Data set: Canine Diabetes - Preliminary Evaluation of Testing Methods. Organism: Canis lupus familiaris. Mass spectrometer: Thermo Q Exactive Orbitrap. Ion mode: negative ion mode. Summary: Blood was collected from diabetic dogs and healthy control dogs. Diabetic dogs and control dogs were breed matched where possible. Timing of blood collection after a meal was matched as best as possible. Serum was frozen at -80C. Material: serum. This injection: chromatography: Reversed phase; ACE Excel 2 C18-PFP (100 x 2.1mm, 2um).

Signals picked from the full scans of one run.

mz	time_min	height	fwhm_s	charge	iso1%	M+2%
399.1942	9.61	1.5e5	2	1	28	37
273.1708	9.61	7.8e4	2	1	18	-
409.2231	9.61	2.2e5	2	1	25	-
227.0020	9.62	2.0e5	6	-	-	-
393.1952	9.62	1.0e5	4	1	23	-
106.0409	9.63	5.6e5	1	1	5	-
88.9877	9.63	3.9e5	1	-	-	-
343.2124	9.63	1.0e5	3	1	22	-
122.0361	9.63	9.6e4	1	-	-	-
136.0518	9.63	8.1e4	1	-	-	-
107.0362	9.63	7.1e4	1	-	-	-
171.1027	9.63	9.1e4	16	1	13	-
453.1766	9.65	1.4e5	2	1	26	-
119.9470	9.67	1.3e5	28	-	-	-
146.9661	9.67	9.5e4	27	-	-	-
129.9758	9.67	1.5e5	29	-	-	-
199.0975	9.68	2.3e5	2	1	11	-
88.9877	9.68	5.2e5	1	-	-	-
145.0513	9.68	1.0e5	3	-	-	-
198.1135	9.68	8.1e4	2	1	17	-
159.1027	9.69	4.1e5	3	1	8	-
167.1295	9.69	1.4e5	2	-	-	-
189.1132	9.69	8.1e4	15	1	12	-
237.1131	9.69	1.5e5	3	1	15	-
229.1443	9.69	9.6e4	3	1	13	-
422.1392	9.70	9.4e4	2	1	25	-
273.1707	9.72	8.2e4	5	-	-	-
270.1169	9.73	3.3e5	2	1	23	5
180.8996	9.73	1.0e5	113	-	-	-
122.0362	9.74	1.1e5	3	-	-	-
313.0364	9.75	1.7e5	5	-	-	-
393.1951	9.75	1.8e5	3	1	21	-
183.0662	9.75	1.9e5	2	1	10	-
375.0754	9.76	7.3e4	4	1	19	-
319.1219	9.77	1.1e5	4	-	-	-
140.9862	9.78	1.3e5	141	-	-	-
180.0666	9.80	7.2e4	2	-	-	-
272.0962	9.80	3.1e5	3	1	13	5
387.1661	9.80	7.7e4	2	1	21	-
512.2686	9.80	1.3e5	4	1	37	-
104.9537	9.81	1.9e5	87	-	-	-
243.0331	9.81	1.8e5	4	-	-	-
343.0856	9.82	1.9e5	4	1	17	-
411.2388	9.82	1.3e5	2	1	24	-
126.9051	9.82	1.0e5	3	-	-	-
274.1119	9.84	8.2e4	3	1	14	-
223.0951	9.85	1.6e5	2	1	12	-
343.2124	9.87	1.5e5	3	1	22	-
397.1786	9.87	4.2e5	2	1	24	31
92.0250	9.87	2.1e5	43	-	-	-
424.1979	9.87	9.9e4	2	1	23	-
475.1948	9.88	1.9e5	2	1	24	-
214.1449	9.88	1.6e5	2	1	14	-
215.0390	9.88	9.3e4	5	1	11	-
545.2755	9.89	1.9e5	2	1	34	9
190.9285	9.89	5.9e5	140	-	-	-
229.0618	9.90	1.7e5	2	1	15	-
211.0975	9.90	7.7e4	2	-	-	-
168.0428	9.90	5.8e5	2	1	9	2
313.0241	9.90	2.9e5	2	1	13	-
389.1217	9.90	2.6e5	2	1	21	-
319.0411	9.90	2.4e5	2	1	13	10
241.0251	9.90	2.3e5	2	1	10	31
151.0401	9.90	1.6e5	2	-	-	-
308.9388	9.90	1.2e5	2	1	12	-
328.9965	9.90	7.6e4	2	1	16	20
381.0114	9.90	7.5e4	2	1	16	-
268.0438	9.91	2.4e5	3	1	12	-
207.0695	9.91	1.5e5	4	1	14	-
310.9310	9.91	1.3e5	87	1	11	12
213.0227	9.91	4.4e5	5	1	10	4
192.9285	9.91	8.6e4	41	-	-	-
146.9234	9.92	8.6e4	47	-	-	-
512.2687	9.92	2.3e5	4	1	34	-
213.1132	9.93	3.5e5	2	1	12	-
298.8880	9.93	1.4e5	5	1	8	-
213.0557	9.94	7.3e4	2	-	-	-
199.0081	9.95	1.3e5	2	1	5	28
226.0271	9.95	2.0e5	2	1	8	-
336.6570	9.95	1.1e5	8	-	-	-
209.0369	9.96	3.6e5	2	1	9	-
305.0882	9.96	2.5e5	2	1	14	-
277.0242	9.96	1.8e5	2	1	10	-
361.1292	9.96	1.4e5	2	1	25	-
241.1081	9.96	1.3e5	2	1	15	-
134.0611	9.96	1.0e5	4	-	-	-
199.0975	9.96	8.8e4	2	-	-	-
347.1246	9.96	5.3e5	2	1	21	3
178.0509	9.96	3.4e5	2	-	-	-
140.0431	9.96	5.1e5	2	-	-	-
109.0406	9.96	3.4e5	4	-	-	-
136.0517	9.96	2.0e5	4	-	-	-
148.0517	9.96	1.2e5	11	-	-	-
111.0200	9.96	1.1e5	34	-	-	-
107.0250	9.96	1.0e5	4	-	-	-
239.0906	9.96	9.9e4	2	-	-	-
113.0355	9.96	9.7e4	4	-	-	-
650.2588	9.96	9.0e4	2	1	39	-
110.0359	9.97	1.5e5	4	-	-	-
88.0036	9.97	1.4e5	64	-	-	-
